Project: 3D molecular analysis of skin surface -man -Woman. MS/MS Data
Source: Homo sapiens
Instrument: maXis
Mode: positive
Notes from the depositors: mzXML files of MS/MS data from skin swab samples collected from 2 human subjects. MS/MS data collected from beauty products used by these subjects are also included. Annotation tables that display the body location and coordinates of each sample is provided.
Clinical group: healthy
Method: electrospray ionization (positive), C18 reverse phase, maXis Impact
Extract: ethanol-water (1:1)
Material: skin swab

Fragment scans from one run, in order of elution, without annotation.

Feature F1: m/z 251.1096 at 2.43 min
158.070/10000
113.059/8903
193.084/8282
127.017/8123
246.040/7656
171.040/6718
249.116/6559
239.950/6251
143.009/6093
198.013/6093
230.993/6093
217.074/5780
235.094/5780
199.079/5313

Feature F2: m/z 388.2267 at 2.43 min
371.226/10000
207.131/9396
161.075/5354
139.938/5154
254.152/5154
342.049/5052
265.168/4747
266.184/4747
120.059/4242
370.169/4242
373.227/4242
215.027/4144
272.159/4144
372.234/4144

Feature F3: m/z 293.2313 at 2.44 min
145.051/10000
231.099/8568
161.148/8092
278.177/8092
119.978/7933
125.098/7616
224.044/7298
233.155/7298
291.202/6981
112.920/6664
160.134/6664
110.055/6505
158.975/6505
139.038/6346

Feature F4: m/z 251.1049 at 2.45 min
147.117/10000
161.090/9151
164.000/8308
249.121/8308
165.085/7797
178.068/7625
224.094/7120
115.951/6781
217.051/6609
75.064/6105
109.097/5932
235.091/5763
249.063/5763
198.240/5255

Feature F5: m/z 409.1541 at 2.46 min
179.110/10000
406.162/8412
107.063/7618
276.212/7618
139.071/7458
124.039/7298
181.087/7298
202.086/7298
202.981/6981
227.060/6508
321.223/6508
347.147/6508
95.081/6347
268.082/6347

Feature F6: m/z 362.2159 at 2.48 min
351.424/10000
223.106/9374
163.073/8278
166.939/8122
265.126/7965
121.022/7809
319.178/7809
250.091/7657
272.050/7657
199.064/7187
224.058/7187
281.132/7187
195.130/7030
119.088/6404

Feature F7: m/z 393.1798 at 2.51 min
214.164/10000
350.086/9257
321.130/8335
197.073/7960
374.019/7779
209.069/7592
391.087/7592
285.938/7037
293.219/7037
303.032/6849
301.102/6665
334.414/6665
229.115/6294
288.717/6294

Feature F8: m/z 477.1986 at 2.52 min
313.230/10000
138.987/8178
362.236/7874
430.501/7874
285.057/7578
471.206/7578
475.236/7578
263.116/7426
342.078/7426
359.216/7270
380.215/7119
458.267/7119
475.206/7119
329.071/6667

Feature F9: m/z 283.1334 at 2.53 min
281.135/10000
265.136/2915
121.029/2744
238.995/2744
253.072/2744
185.083/2687
222.011/2687
259.072/2687
168.075/2629
221.030/2629
195.874/2514
132.953/2344
169.031/2344
209.119/2344

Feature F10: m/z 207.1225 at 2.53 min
133.099/10000
179.070/9331
170.013/8335
169.101/8169
205.082/8169
106.038/7832
187.097/7666
187.986/7666
188.095/7168
163.023/6499
165.118/6499
161.957/6333
149.093/6001
123.081/5498

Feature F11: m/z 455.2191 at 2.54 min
250.105/10000
453.228/8498
294.174/8166
323.166/8166
366.110/8000
225.103/7830
261.133/7498
136.037/7000
227.090/7000
305.046/7000
180.081/6830
267.119/6830
163.074/6664
253.098/6664

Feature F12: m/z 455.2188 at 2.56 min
300.751/10000
324.230/9658
137.055/8639
417.153/8639
213.085/8137
357.047/8137
345.078/7795
321.037/7627
403.131/7627
355.109/7453
331.118/7286
453.209/7286
452.271/7118
267.181/6609

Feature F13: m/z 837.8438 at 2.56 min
579.169/10000
185.091/5430
711.380/5347
314.125/4741
833.490/4741
539.191/4568
398.232/4482
484.159/4482
567.246/4482
677.296/4397
355.075/4224
467.201/4053
569.215/4053
181.076/3965

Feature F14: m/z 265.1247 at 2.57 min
193.082/10000
253.072/7762
212.078/6472
263.098/6472
111.045/6351
175.074/6235
230.074/6235
238.749/6119
249.120/5998
230.132/5882
203.137/5645
189.095/5529
123.040/5413
159.000/5413

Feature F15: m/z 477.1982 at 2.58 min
383.193/10000
151.041/9086
346.224/9086
169.098/8724
440.852/8724
475.266/8546
281.282/8362
432.220/8362
184.098/8178
342.262/8178
177.110/8000
212.075/8000
306.176/8000
330.097/8000

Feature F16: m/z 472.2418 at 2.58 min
456.251/10000
455.249/9868
305.155/3884
249.048/3125
306.169/2947
469.190/2722
399.229/2678
460.514/2500
261.152/2366
331.172/2233
281.159/2188
311.131/2053
115.085/2009
335.066/2009

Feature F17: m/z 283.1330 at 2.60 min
281.137/10000
197.064/3612
265.135/3455
225.111/3087
167.088/3035
227.074/2930
130.050/2773
281.098/2565
181.191/2513
130.998/2459
251.081/2408
279.333/2145
207.102/2094
167.106/1989

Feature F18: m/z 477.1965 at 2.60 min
133.056/10000
281.139/9477
315.131/9477
133.086/9296
454.439/9296
113.072/8773
230.077/8773
189.051/8597
407.237/7893
121.038/7717
173.096/7717
301.154/7717
334.162/7717
181.062/7541

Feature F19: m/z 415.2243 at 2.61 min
133.082/10000
318.152/6924
250.070/6348
316.245/5864
371.239/5864
405.007/5479
371.069/5288
282.030/5098
291.082/5000
317.173/5000
367.096/5000
356.197/4905
318.105/4614
350.045/4614

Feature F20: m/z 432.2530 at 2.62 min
415.254/10000
416.254/2147
417.249/1677
177.110/1451
405.195/1268
361.933/1207
393.235/1084
203.066/1022
207.067/1022
246.130/1002
361.857/981
332.077/961
398.056/961
133.083/941

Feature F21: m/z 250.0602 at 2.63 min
115.042/10000
184.061/8574
108.056/8412
201.074/7778
220.001/7778
234.149/7616
162.058/7143
100.988/6982
235.112/6667
237.974/6505
121.035/6347
196.121/6190
204.085/6190
133.964/6032

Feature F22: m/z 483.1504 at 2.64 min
167.070/10000
137.056/7648
239.983/6942
182.022/6590
429.716/6590
207.082/6235
253.969/6117
334.090/6117
323.968/5647
252.038/5529
481.076/5529
189.073/5411
315.122/5411
147.042/5296

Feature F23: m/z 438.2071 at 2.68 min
305.094/10000
434.739/9426
292.075/9039
282.113/8843
391.118/8843
136.041/8652
347.043/8461
175.003/8078
238.143/8078
231.083/7883
402.715/7883
158.995/7691
218.037/7500
225.114/7500

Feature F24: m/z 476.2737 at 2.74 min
459.282/10000
460.283/4932
371.242/2534
177.110/2316
133.082/2152
415.251/2043
139.076/1635
392.127/1581
265.166/1526
131.046/1471
150.157/1444
169.049/1444
426.225/1444
277.782/1389

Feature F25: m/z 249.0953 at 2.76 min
189.094/10000
141.064/7123
159.075/6882
219.105/6723
231.105/6564
187.076/5441
115.055/5041
125.100/5041
150.106/5041
197.062/4882
88.923/4721
128.064/4721
121.064/4641
175.077/4641

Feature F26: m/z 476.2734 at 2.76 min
459.281/10000
177.108/1573
415.259/1482
460.285/1450
221.138/1142
133.085/880
131.000/833
310.203/818
328.101/787
474.278/787
230.117/756
247.030/756
304.191/756
322.172/741

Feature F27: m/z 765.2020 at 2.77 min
486.096/10000
327.045/9310
207.093/9141
160.086/8965
176.100/8281
637.655/8281
443.120/8105
612.135/8105
620.569/8105
601.194/7936
161.095/7760
435.267/7760
512.090/7591
762.387/7591

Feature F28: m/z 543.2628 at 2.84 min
181.049/10000
219.098/5342
541.254/4756
177.107/3381
446.128/3235
464.528/3235
453.180/2893
404.062/2793
343.105/2744
142.984/2695
305.167/2695
170.070/2598
405.051/2598
509.121/2500

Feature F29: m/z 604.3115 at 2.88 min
587.329/10000
588.333/5469
111.042/1204
437.236/1019
99.040/1009
199.092/955
306.165/878
133.081/868
389.122/835
543.304/835
393.210/803
146.982/737
243.120/716
590.331/694

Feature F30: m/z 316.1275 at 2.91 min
305.153/10000
314.104/5366
281.139/4756
181.046/4512
297.152/4087
301.147/4087
133.084/3477
313.138/3415
219.117/3355
237.085/3293
294.071/3293
151.034/3171
234.106/3171
257.128/3110

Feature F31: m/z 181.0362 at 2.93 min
125.067/10000
142.025/8147
168.046/8006
140.044/7858
145.929/7858
110.036/7146
122.999/6860
139.110/6431
139.964/6431
109.911/6286
179.099/6001
97.975/5860
103.052/5860
108.021/5715

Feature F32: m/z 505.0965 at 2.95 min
209.154/10000
181.047/8720
191.139/6963
311.125/6722
343.083/5120
96.048/4802
137.093/4643
344.101/4402
265.100/4321
284.153/4240
192.142/4162
309.122/4162
388.109/4162
502.118/4081

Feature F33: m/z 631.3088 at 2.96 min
221.142/10000
261.135/8906
437.235/7650
177.112/7227
239.147/6553
543.292/6133
587.324/5797
107.051/5462
394.210/5208
447.121/5208
349.197/5042
411.235/5042
227.996/4873
526.310/4707

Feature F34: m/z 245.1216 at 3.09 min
171.101/10000
125.095/9278
227.127/4791
134.045/2937
97.100/2783
215.079/2783
214.091/2731
216.055/2576
128.945/2525
208.137/2525
223.085/2525
153.093/2473
169.847/2422
189.113/2422

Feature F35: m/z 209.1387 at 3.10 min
191.139/10000
125.098/6708
187.083/6584
133.100/6465
121.101/5973
149.131/5854
147.006/5730
150.064/5730
151.070/5730
135.084/5608
127.105/5486
132.146/5365
151.039/5365
176.044/5243

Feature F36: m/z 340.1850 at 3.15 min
177.111/10000
221.137/5635
241.144/5195
133.087/4917
281.142/3923
309.206/3811
164.112/3369
111.070/3259
243.147/3259
338.167/3259
327.198/3093
238.051/3040
305.087/2983
325.079/2983

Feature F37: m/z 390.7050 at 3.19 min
382.219/10000
382.722/4500
211.167/3132
294.177/2800
389.160/2600
99.043/2034
263.140/2000
315.689/1934
221.136/1866
236.175/1866
265.080/1866
186.086/1833
111.043/1801
252.129/1766

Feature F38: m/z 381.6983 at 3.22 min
373.215/10000
362.218/4167
363.225/3464
221.142/3027
379.212/2983
373.788/2764
166.088/2720
262.137/2720
363.200/2632
371.236/2500
232.128/2456
379.164/2412
211.091/2324
309.157/2324

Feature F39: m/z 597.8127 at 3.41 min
589.341/10000
589.834/9517
349.177/9111
133.085/7744
155.064/7339
331.179/7256
595.324/6372
595.177/5645
586.301/5405
587.318/5083
280.115/4919
530.785/4919
151.046/4839
525.794/4839

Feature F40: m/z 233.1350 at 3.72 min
217.086/10000
170.111/5399
149.091/5044
173.055/4867
204.100/4867
95.085/4778
205.086/4778
195.098/4427
121.062/3806
128.056/3718
173.072/3718
205.986/3629
193.120/3540
190.961/3452

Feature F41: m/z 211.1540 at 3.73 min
175.148/10000
193.155/7876
109.100/7168
133.099/6460
145.005/4602
149.135/4336
209.114/4160
151.105/3982
142.985/3716
110.101/3628
119.080/3540
135.116/3540
192.963/3362
95.042/3098

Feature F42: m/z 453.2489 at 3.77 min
451.267/10000
177.111/5043
243.153/2905
411.140/2450
265.169/2165
246.901/1937
133.087/1908
155.097/1824
166.091/1738
266.823/1738
314.887/1738
210.119/1709
309.694/1680
199.124/1596

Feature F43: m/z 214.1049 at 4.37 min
195.183/10000
125.988/8498
182.853/7248
195.064/7248
209.791/1250

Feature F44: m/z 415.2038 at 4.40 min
227.126/10000
367.665/8944
260.156/8337
124.085/8030
112.071/7577
356.088/7427
94.871/7124
177.057/6820
239.022/6667
322.676/6667
189.112/6517
330.075/6517
177.113/6214
180.078/6214

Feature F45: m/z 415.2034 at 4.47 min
227.128/10000
397.213/10000
340.130/9188
399.654/8783
180.078/8514
276.046/8109
311.137/7025
385.159/6891
205.119/6757
211.070/6757
262.156/6620
172.105/6351
413.262/6351
189.158/6214

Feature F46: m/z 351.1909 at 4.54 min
349.197/10000
200.138/7089
242.162/6835
215.015/6582
219.105/6076
315.208/5696
107.044/5443
349.248/5316
160.123/5063
349.293/4937
187.119/4810
309.104/4810
314.216/4810
316.198/4430

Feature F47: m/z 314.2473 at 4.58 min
278.245/10000
248.237/3474
265.320/3052
133.096/2896
145.062/2896
249.238/2791
298.201/2737
271.154/2683
171.096/2527
195.175/2527
246.217/2527
234.179/2421
260.210/2368
281.258/2368

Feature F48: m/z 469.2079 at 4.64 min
133.100/10000
467.294/7898
467.250/7265
466.268/6107
140.073/5999
102.065/5685
358.127/5581
242.165/5370
466.203/5370
191.076/5263
225.138/5052
316.029/5052
367.688/5052
267.162/4948

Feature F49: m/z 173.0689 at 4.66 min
113.097/10000
141.949/9229
132.004/7883
159.088/7502
171.063/6345

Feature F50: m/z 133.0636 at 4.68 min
113.958/10000
106.062/8038
118.048/5906

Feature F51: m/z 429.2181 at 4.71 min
396.264/10000
146.066/9002
102.093/8143
258.064/7859
413.251/7859
171.097/7575
369.843/7429
101.060/7003
220.176/6857
395.257/6857
409.211/6431
209.155/6285
394.424/6285
427.270/6144

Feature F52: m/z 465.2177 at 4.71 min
462.245/10000
176.057/8818
146.093/8684
463.236/8684
265.132/8424
112.915/7635
262.205/7502
347.087/7368
346.065/7108
343.187/6977
362.774/6714
263.133/6580
102.061/6450
463.271/6450

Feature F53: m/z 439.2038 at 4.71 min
437.231/10000
168.113/9105
436.275/6928
227.050/6798
219.070/6669
217.139/6410
221.142/6410
199.121/6286
301.144/6286
407.239/5898
133.091/5771
113.131/5642
318.287/5642
281.145/5515

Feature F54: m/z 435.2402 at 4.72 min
433.263/10000
417.262/4597
345.809/4357
399.227/4194
223.058/4034
398.140/3871
89.058/3631
133.077/3631
247.139/3631
284.120/3631
405.202/3631
415.228/3468
237.137/3388
335.229/3388

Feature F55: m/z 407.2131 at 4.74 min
405.257/10000
390.698/7158
378.118/6792
405.190/6543
379.443/6421
147.037/6294
405.233/6172
209.040/5928
348.201/5801
135.001/5679
177.107/5679
369.935/5679
329.244/5557
231.141/5430

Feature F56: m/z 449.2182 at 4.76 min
447.233/10000
155.104/5047
251.132/4953
416.754/4953
101.060/4858
352.141/4858
430.992/4761
190.117/4477
389.168/4380
183.100/4285
323.155/4191
330.169/4191
369.181/4191
149.076/3999

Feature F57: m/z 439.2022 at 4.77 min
437.249/10000
273.157/7160
189.130/6914
266.986/6789
325.158/6663
340.181/6417
436.246/6417
243.001/6297
163.808/6172
437.178/6172
277.175/5926
407.281/5926
121.064/5680
306.998/5554

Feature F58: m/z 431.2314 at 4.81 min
413.257/10000
267.230/8286
199.148/7856
429.268/7715
195.080/7573
215.134/7427
373.224/7285
251.207/7144
358.145/7144
428.265/6714
125.093/6572
221.160/6572
135.115/6431
317.179/6431

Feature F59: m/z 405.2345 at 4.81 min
403.240/10000
283.268/7718
333.144/7086
359.072/6326
127.071/6072
119.079/5948
163.111/5948
367.245/5694
369.227/5694
167.070/5440
403.205/5316
244.272/5187
403.330/5187
297.178/5062

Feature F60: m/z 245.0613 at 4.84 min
120.105/10000
215.105/8356
163.073/7865
192.946/7704
135.001/7213
225.111/7213
201.187/7048
93.891/6882
84.094/6556
185.153/6556
214.103/6556
80.036/6226
144.871/5900
242.906/4426
